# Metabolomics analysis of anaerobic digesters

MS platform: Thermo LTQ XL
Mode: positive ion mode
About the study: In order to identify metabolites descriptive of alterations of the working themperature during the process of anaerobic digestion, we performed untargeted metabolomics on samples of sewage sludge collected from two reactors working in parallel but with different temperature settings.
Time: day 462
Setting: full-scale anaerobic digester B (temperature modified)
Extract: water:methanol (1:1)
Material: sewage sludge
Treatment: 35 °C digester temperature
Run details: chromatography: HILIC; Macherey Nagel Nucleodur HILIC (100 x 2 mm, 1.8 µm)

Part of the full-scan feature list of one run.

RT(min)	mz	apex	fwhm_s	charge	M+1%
14.68	246.206	2.9e4	26	-	-
14.68	356.472	2.2e4	10	-	-
14.68	256.950	1.8e4	12	-	-
14.68	201.020	1.4e4	46	-	-
14.68	158.001	1.1e4	30	-	-
14.71	354.941	1.2e5	101	-	-
14.71	458.346	2.4e4	12	-	-
14.71	208.557	2.4e4	12	-	-
14.71	105.042	2.0e4	20	-	-
14.71	568.332	1.4e4	18	-	-
14.71	194.607	9.3e3	71	-	-
14.73	201.026	3.2e5	74	-	-
14.73	414.953	7.3e4	50	-	-
14.73	98.975	4.8e4	3	-	-
14.73	257.967	2.1e4	23	-	-
14.73	200.063	1.1e4	31	-	-
14.73	251.043	9.9e3	7	-	-
14.74	199.039	4.4e5	31	1	7
14.74	297.991	4.3e5	60	-	-
14.74	165.109	2.7e5	7	-	-
14.74	325.073	1.5e4	13	-	-
14.74	164.095	8.8e3	7	-	-
14.76	192.052	1.1e4	13	-	-
14.77	260.957	1.2e4	22	-	-
14.77	286.484	9.0e3	8	-	-
14.78	200.031	2.8e4	29	-	-
14.78	112.896	1.0e4	7	-	-
14.80	256.964	3.1e5	52	-	-
14.80	377.007	4.9e4	52	-	-
14.80	220.021	4.2e4	73	-	-
14.80	60.063	3.2e4	31	-	-
14.80	164.080	1.8e4	18	-	-
14.80	330.337	1.2e4	15	-	-
14.81	158.012	4.2e5	9	1	3
14.81	165.109	2.8e5	17	-	-
14.81	317.989	3.2e4	27	-	-
14.81	298.994	2.7e4	32	-	-
14.81	200.014	2.6e4	14	-	-
14.81	259.060	1.5e4	12	-	-
14.81	391.284	9.7e3	4	-	-
14.81	503.377	9.2e3	11	-	-
14.81	455.980	8.1e3	8	-	-
14.83	435.250	2.7e4	62	1	41
14.83	141.005	2.5e4	43	-	-
14.83	320.979	2.2e4	21	-	-
14.83	355.945	1.4e4	16	-	-
14.83	391.224	1.2e4	16	-	-
14.83	140.004	1.2e4	5	-	-
14.83	131.117	1.1e4	18	-	-
14.83	415.956	1.0e4	8	-	-
14.84	241.049	7.5e4	31	-	-
14.84	287.116	6.7e4	12	-	-
14.84	98.975	4.8e4	13	-	-
14.84	158.985	2.8e4	20	-	-
14.84	326.067	1.5e4	33	-	-
14.84	262.981	1.5e4	51	-	-
14.84	370.295	1.1e4	10	-	-
14.84	98.000	9.8e3	13	-	-
14.86	358.012	3.1e4	34	-	-
14.86	81.520	2.6e4	23	-	-
14.86	365.970	1.3e4	15	-	-
14.86	181.031	8.8e3	7	-	-
14.86	365.478	8.5e3	17	-	-
14.86	242.003	7.6e3	12	-	-
14.87	123.091	3.4e5	11	-	-
14.87	474.974	3.5e4	55	-	-
14.87	202.027	3.3e4	18	-	-
14.87	102.034	1.8e4	29	-	-
14.87	261.047	1.7e4	38	-	-
14.87	192.052	1.4e4	13	-	-
14.87	162.989	9.4e3	16	-	-
14.87	212.087	9.0e3	7	-	-
14.89	207.159	9.0e3	13	-	-
14.90	316.001	7.5e4	55	-	-
14.90	262.042	2.0e4	19	-	-
14.90	139.991	1.4e4	18	-	-
14.90	163.132	1.1e4	11	-	-
14.90	167.110	1.1e4	20	-	-
14.90	228.002	1.1e4	9	-	-
14.92	158.012	4.3e5	9	-	-
14.92	180.978	1.5e5	67	-	-
14.92	217.049	6.3e4	66	-	-
14.92	177.007	2.7e4	16	-	-
14.92	165.115	1.4e4	60	-	-
14.92	320.523	1.3e4	8	-	-
14.92	411.322	1.1e4	25	-	-
14.92	473.990	1.0e4	13	-	-
14.93	164.120	1.8e4	19	-	-
14.93	164.140	1.4e4	21	-	-
14.93	194.603	1.0e4	7	-	-
14.93	219.012	8.7e3	4	-	-
14.93	325.071	8.0e3	5	-	-
14.95	287.116	6.5e4	19	-	-
14.95	200.018	5.4e4	23	-	-
14.95	391.284	1.4e4	9	-	-
14.95	60.057	1.4e4	12	-	-
14.95	82.026	1.1e4	14	-	-
14.95	181.024	9.2e3	9	-	-
14.95	182.025	8.8e3	7	-	-
14.95	243.288	8.0e3	9	-	-
14.96	204.016	8.0e4	66	-	-
14.96	277.477	3.2e4	4	-	-
14.96	256.953	1.8e4	6	-	-
14.98	185.021	1.9e4	31	-	-
14.98	512.930	1.9e4	25	-	-
14.98	150.094	1.8e4	41	-	-
14.98	219.022	1.2e4	16	-	-
14.99	200.019	4.6e4	6	-	-
14.99	107.031	1.6e4	10	-	-
14.99	274.274	1.4e4	81	-	-
15.01	147.112	2.7e4	18	-	-
15.02	256.973	1.2e5	170	-	-
15.02	86.517	1.5e4	28	-	-
15.02	153.090	1.3e4	35	-	-
15.02	268.098	1.2e4	5	-	-
15.02	193.143	1.1e4	12	-	-
15.02	258.972	1.0e4	9	-	-
15.04	98.975	5.9e4	15	-	-
15.04	218.997	4.1e4	19	-	-
15.04	307.488	2.9e4	17	-	-
15.04	200.042	1.7e4	7	-	-
15.04	162.989	1.1e4	11	-	-
15.05	202.027	2.9e4	35	-	-
15.07	90.526	1.9e4	17	-	-
15.07	223.010	1.5e4	22	-	-
15.07	200.037	1.4e4	15	-	-
15.07	200.009	1.3e4	20	-	-
15.07	257.977	1.2e4	15	-	-
15.07	96.921	1.0e4	5	-	-
15.07	72.879	9.4e3	8	-	-
15.07	286.107	8.0e3	9	-	-
15.08	572.942	2.6e4	12	-	-
15.08	218.974	1.4e4	34	-	-
15.08	118.086	1.3e4	12	-	-
15.08	199.941	1.2e4	85	-	-
15.08	59.047	7.7e3	39	-	-
15.08	415.957	7.6e3	8	-	-
15.10	200.018	4.8e4	14	-	-
15.11	164.106	7.4e4	12	-	-
15.11	146.093	2.5e4	14	-	-
15.11	325.072	1.5e4	15	-	-
15.11	260.957	1.2e4	15	-	-
15.11	262.042	1.1e4	4	-	-
15.11	221.022	1.0e4	14	-	-
15.11	212.087	7.7e3	6	-	-
15.12	242.087	1.3e4	53	-	-
15.12	512.930	1.2e4	16	-	-
15.12	365.157	1.0e4	9	-	-
15.14	146.094	2.5e4	11	-	-
15.14	198.483	8.5e3	16	-	-
15.15	273.946	9.9e3	13	-	-
15.15	157.997	9.7e3	26	-	-
15.15	185.046	9.5e3	16	-	-
15.17	326.067	1.0e4	11	-	-
15.18	218.037	8.8e3	6	-	-
15.18	452.917	7.5e3	7	-	-
15.20	384.082	3.2e4	52	-	-
15.20	158.985	2.7e4	18	-	-
15.20	219.022	1.1e4	7	-	-
15.21	139.990	1.4e4	36	-	-
15.21	168.123	1.0e4	13	-	-
15.23	104.107	1.8e4	38	-	-
15.23	139.992	1.5e4	24	-	-
15.23	172.908	1.1e4	6	-	-
15.23	158.000	1.1e4	20	-	-
15.23	355.945	9.8e3	38	-	-
15.23	167.110	9.7e3	16	-	-
15.23	655.382	8.7e3	8	-	-
15.24	165.109	2.5e5	29	-	-
15.24	256.939	1.4e4	60	-	-
15.24	296.927	1.0e4	20	-	-
15.24	124.086	8.5e3	9	-	-
15.26	255.989	3.1e4	30	-	-
15.26	436.944	1.4e4	55	-	-
15.26	219.011	1.3e4	9	-	-
15.26	139.987	1.2e4	33	-	-
15.26	200.008	1.2e4	9	-	-
15.26	232.929	1.1e4	27	-	-
15.26	286.106	8.9e3	13	-	-
15.27	98.975	4.2e4	5	-	-
15.27	158.984	2.3e4	26	-	-
15.27	191.022	1.6e4	63	-	-
15.27	200.105	1.3e4	67	-	-
15.29	287.116	5.9e4	7	-	-
15.29	158.000	1.2e4	12	-	-
15.29	165.116	1.2e4	17	-	-
15.29	131.162	8.8e3	6	-	-
15.30	112.896	1.9e4	11	-	-
15.30	164.121	1.7e4	20	-	-
15.30	358.368	9.6e3	8	-	-
15.32	200.018	5.0e4	15	-	-
15.32	139.991	2.0e4	10	-	-
15.32	243.287	8.6e3	14	-	-
15.33	74.096	8.5e4	12	-	-
15.33	164.106	7.1e4	15	-	-
15.33	200.027	5.9e4	34	-	-
15.33	104.992	1.3e4	10	-	-
15.33	452.918	1.1e4	12	-	-
15.35	286.119	2.6e4	9	-	-
15.35	326.068	1.7e4	7	-	-
